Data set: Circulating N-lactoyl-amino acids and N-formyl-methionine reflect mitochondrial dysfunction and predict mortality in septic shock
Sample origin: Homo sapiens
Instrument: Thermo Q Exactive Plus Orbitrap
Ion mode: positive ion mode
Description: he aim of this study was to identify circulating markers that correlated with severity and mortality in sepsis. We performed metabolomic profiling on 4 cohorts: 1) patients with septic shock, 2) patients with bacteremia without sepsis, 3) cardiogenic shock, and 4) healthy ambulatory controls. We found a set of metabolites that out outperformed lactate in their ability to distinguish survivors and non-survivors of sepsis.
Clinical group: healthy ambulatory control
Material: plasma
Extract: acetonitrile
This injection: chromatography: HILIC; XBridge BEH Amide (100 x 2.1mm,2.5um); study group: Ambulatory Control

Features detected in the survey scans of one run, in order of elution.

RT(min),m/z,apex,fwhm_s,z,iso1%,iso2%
4.26,355.207,1.1e5,5,-,-,-
4.26,180.102,9.5e4,7,-,-,-
4.26,153.090,9.2e4,11,-,-,-
4.26,343.093,8.3e4,5,-,-,-
4.26,199.180,5.9e4,26,-,-,-
4.26,242.051,5.9e4,5,-,-,-
4.26,159.028,5.8e4,25,-,-,-
4.26,236.021,5.7e4,5,-,-,-
4.26,142.061,5.6e4,25,-,-,-
4.26,759.572,5.1e4,16,-,-,-
4.26,210.074,5.1e4,8,-,-,-
4.26,128.046,4.9e4,19,-,-,-
4.26,96.922,4.8e4,13,-,-,-
4.26,136.048,4.7e4,12,-,-,-
4.28,257.074,1.3e6,7,1,9,-
4.28,297.154,5.8e5,6,1,12,-
4.28,176.029,5.5e5,5,-,-,-
4.28,273.048,4.6e5,7,-,-,-
4.28,188.128,3.6e5,8,-,-,-
4.28,204.123,2.1e5,11,-,-,-
4.28,366.187,1.8e5,6,-,-,-
4.28,184.064,1.4e5,5,-,-,-
4.28,206.046,9.6e4,8,-,-,-
4.28,103.050,8.7e4,11,-,-,-
4.28,150.077,8.4e4,6,-,-,-
4.28,266.106,8.1e4,7,-,-,-
4.28,97.040,7.8e4,59,-,-,-
4.28,558.290,5.4e4,11,-,-,-
4.28,403.189,4.8e4,10,-,-,-
4.30,386.217,3.1e5,4,-,-,-
4.30,132.066,2.8e5,5,-,-,-
4.30,90.055,2.2e5,10,-,-,-
4.30,640.369,2.2e5,6,1,40,-
4.30,371.032,1.9e5,6,-,-,-
4.30,157.061,1.7e5,9,-,-,-
4.30,217.068,1.7e5,9,-,-,-
4.30,224.064,1.5e5,5,-,-,-
4.30,181.046,1.3e5,5,-,-,-
4.30,105.004,8.2e4,5,-,-,-
4.30,299.087,5.6e4,5,-,-,-
4.30,93.065,4.9e4,8,-,-,-
4.32,283.033,8.8e5,7,1,8,8
4.32,328.212,7.6e5,6,1,17,-
4.32,289.041,5.7e5,6,1,10,-
4.32,255.123,5.5e5,6,1,14,-
4.32,144.102,4.5e5,6,-,-,-
4.32,187.058,4.1e5,6,-,-,-
4.32,230.139,4.0e5,8,1,12,-
4.32,192.102,3.4e5,6,-,-,-
4.32,293.078,3.4e5,5,-,-,-
4.32,137.069,3.3e5,10,-,-,-
4.32,533.110,1.8e5,5,-,-,-
4.32,237.112,1.7e5,5,-,-,-
4.32,127.050,1.5e5,15,-,-,-
4.32,184.133,1.4e5,7,-,-,-
4.32,209.056,1.4e5,6,-,-,-
4.32,200.092,1.3e5,4,-,-,-
4.32,638.354,1.2e5,7,1,34,-
4.32,286.114,1.2e5,9,-,-,-
4.32,195.102,1.0e5,6,-,-,-
4.32,174.112,9.3e4,10,-,-,-
4.32,268.056,8.3e4,5,-,-,-
4.32,155.045,8.1e4,7,-,-,-
4.32,255.133,8.0e4,11,-,-,-
4.32,555.092,7.7e4,5,-,-,-
4.32,223.108,5.8e4,6,-,-,-
4.32,256.058,4.9e4,7,-,-,-
4.34,263.139,1.1e6,6,1,16,-
4.34,245.077,5.9e5,6,-,-,-
4.34,275.110,4.9e5,5,-,-,-
4.34,473.064,3.6e5,6,-,-,-
4.34,147.047,2.0e5,6,-,-,-
4.34,495.046,1.5e5,6,-,-,-
4.34,227.103,9.2e4,6,-,-,-
4.34,305.015,9.2e4,6,-,-,-
4.34,288.180,8.2e4,15,-,-,-
4.34,618.384,7.4e4,11,-,-,-
4.34,546.254,7.3e4,8,-,-,-
4.34,413.079,6.5e4,6,-,-,-
4.34,224.101,6.4e4,7,-,-,-
4.34,172.133,6.4e4,11,-,-,-
4.34,203.116,6.2e4,8,-,-,-
4.34,225.098,4.9e4,5,-,-,-
4.34,177.033,4.8e4,6,-,-,-
4.34,250.112,4.6e4,6,-,-,-
4.36,199.001,9.7e5,47,1,6,39
4.36,215.064,5.2e5,6,-,-,-
4.36,278.171,4.2e5,5,-,-,-
4.36,168.077,3.8e5,11,-,-,-
4.36,264.082,3.2e5,5,-,-,-
4.36,139.988,8.1e4,24,-,-,-
4.36,231.038,8.0e4,5,-,-,-
4.36,159.970,7.9e4,24,-,-,-
4.36,193.082,7.2e4,6,-,-,-
4.38,209.102,8.0e5,5,-,-,-
4.38,231.084,4.2e5,4,-,-,-
4.38,159.113,2.9e5,7,-,-,-
4.38,413.017,2.3e5,7,-,-,-
4.38,134.118,1.9e5,11,-,-,-
4.38,184.097,1.4e5,6,-,-,-
4.38,682.380,9.1e4,7,-,-,-
4.38,124.076,6.6e4,8,-,-,-
4.38,272.149,5.5e4,10,-,-,-
4.38,247.106,4.9e4,6,-,-,-
4.38,632.399,4.8e4,6,-,-,-
4.40,100.076,7.9e5,6,1,5,-
4.40,165.014,6.6e5,7,-,-,-
4.40,268.090,4.7e5,6,-,-,-
4.40,240.084,3.0e5,5,-,-,-
4.40,304.161,1.9e5,7,-,-,-
4.40,249.110,1.7e5,10,-,-,-
4.40,277.089,1.2e5,5,-,-,-
4.40,234.087,1.1e5,14,-,-,-
4.40,284.064,1.0e5,7,-,-,-
4.40,218.102,8.9e4,6,-,-,-
4.40,305.044,8.8e4,6,-,-,-
4.40,340.196,8.6e4,5,-,-,-
4.40,135.044,8.1e4,6,-,-,-
4.40,616.369,7.7e4,7,-,-,-
4.40,434.999,7.6e4,8,-,-,-
4.40,223.169,5.1e4,7,-,-,-
4.42,221.092,1.0e6,6,-,-,-
4.42,144.066,8.6e5,7,1,6,-
4.42,80.050,6.2e5,83,1,7,-
4.42,243.074,4.1e5,6,-,-,-
4.42,282.133,3.7e5,6,-,-,-
4.42,87.093,3.4e5,5,-,-,-
4.42,220.108,3.2e5,31,-,-,-
4.42,274.165,2.8e5,6,-,-,-
4.42,243.134,2.6e5,7,-,-,-
4.42,228.994,2.5e5,10,-,-,-
4.42,237.087,9.9e4,7,-,-,-
4.42,349.197,9.0e4,5,-,-,-
4.42,194.065,9.0e4,5,-,-,-
4.42,89.035,6.9e4,23,-,-,-
4.42,301.118,5.9e4,27,-,-,-
4.42,279.134,5.5e4,6,-,-,-
4.42,547.103,5.4e4,5,-,-,-
4.42,172.083,5.1e4,6,-,-,-
4.44,199.063,9.8e5,6,-,-,-
4.44,221.045,8.5e5,6,-,-,-
4.44,262.165,4.7e5,6,1,11,-
4.44,348.238,3.3e5,5,-,-,-
4.44,158.081,3.2e5,8,-,-,-
4.44,341.098,2.5e5,5,-,-,-
4.44,275.124,2.4e5,6,-,-,-
4.44,329.142,2.0e5,5,-,-,-
4.44,171.113,1.9e5,7,-,-,-
4.44,173.129,1.8e5,5,-,-,-
4.44,297.106,1.7e5,7,-,-,-
4.44,319.116,1.6e5,5,-,-,-
4.44,439.121,1.2e5,13,-,-,-
4.44,115.075,1.2e5,7,-,-,-
4.44,256.129,1.2e5,5,-,-,-
4.44,98.071,1.1e5,18,-,-,-
4.44,146.980,1.1e5,27,-,-,-
4.44,382.071,1.1e5,6,-,-,-
4.44,112.087,1.1e5,38,-,-,-
4.44,97.065,9.5e4,7,-,-,-
4.44,237.019,7.6e4,7,-,-,-
4.44,197.078,7.6e4,5,-,-,-
4.44,548.233,7.4e4,6,-,-,-
4.44,265.056,7.3e4,6,-,-,-
4.44,318.090,6.9e4,5,-,-,-
4.44,343.093,6.8e4,5,-,-,-
4.44,408.179,6.6e4,12,-,-,-
4.44,175.087,6.4e4,10,-,-,-
4.44,154.084,5.5e4,6,-,-,-
4.44,87.055,4.8e4,23,-,-,-
4.46,215.103,8.2e5,5,1,12,-
4.46,231.134,1.8e5,5,-,-,-
4.46,156.065,1.4e5,5,-,-,-
4.46,174.050,1.2e5,5,-,-,-
4.46,170.079,1.1e5,5,-,-,-
4.46,82.065,1.0e5,6,-,-,-
4.46,234.024,1.0e5,8,-,-,-
4.46,261.144,9.2e4,5,-,-,-
4.46,303.145,9.2e4,5,-,-,-
4.46,392.095,8.6e4,6,-,-,-
4.46,192.061,7.7e4,5,-,-,-
4.46,174.076,6.7e4,8,-,-,-
4.46,495.237,4.5e4,5,-,-,-
4.48,186.112,1.0e6,5,1,8,-
4.48,102.091,7.1e5,6,1,4,-
4.48,162.113,4.1e5,6,-,-,-
4.48,353.192,3.7e5,8,1,13,-
4.48,146.081,2.1e5,6,-,-,-
4.48,194.079,2.0e5,11,-,-,-
4.48,198.974,1.9e5,4,-,-,-
4.48,346.222,1.8e5,7,-,-,-
4.48,120.066,1.6e5,5,-,-,-
4.48,277.116,1.3e5,7,-,-,-
4.48,324.080,1.2e5,6,-,-,-
4.48,157.072,1.1e5,5,-,-,-
4.48,107.967,6.1e4,25,-,-,-
4.48,151.084,4.7e4,6,-,-,-
4.48,117.066,4.5e4,14,-,-,-
4.50,192.123,1.1e6,7,1,8,-
4.50,162.076,1.1e6,6,-,-,-
4.50,204.087,1.0e6,8,1,8,-
